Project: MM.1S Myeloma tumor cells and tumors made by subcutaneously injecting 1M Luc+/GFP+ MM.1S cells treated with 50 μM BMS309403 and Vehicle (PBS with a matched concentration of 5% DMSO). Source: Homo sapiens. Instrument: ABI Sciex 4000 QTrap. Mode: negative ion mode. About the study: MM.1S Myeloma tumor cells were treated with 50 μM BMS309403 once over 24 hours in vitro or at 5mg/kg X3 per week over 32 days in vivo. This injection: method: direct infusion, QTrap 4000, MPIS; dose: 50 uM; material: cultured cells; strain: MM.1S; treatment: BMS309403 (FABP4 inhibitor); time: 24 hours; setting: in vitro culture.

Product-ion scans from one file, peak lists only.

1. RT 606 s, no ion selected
high (> 50 %): m/z 536.6000

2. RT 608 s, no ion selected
high (> 50 %): m/z 520.0000
mid (10–50 %): m/z 877.4000

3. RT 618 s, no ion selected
high (> 50 %): m/z 416.0000

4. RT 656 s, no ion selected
high (> 50 %): m/z 466.2000

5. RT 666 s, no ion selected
high (> 50 %): m/z 621.2000
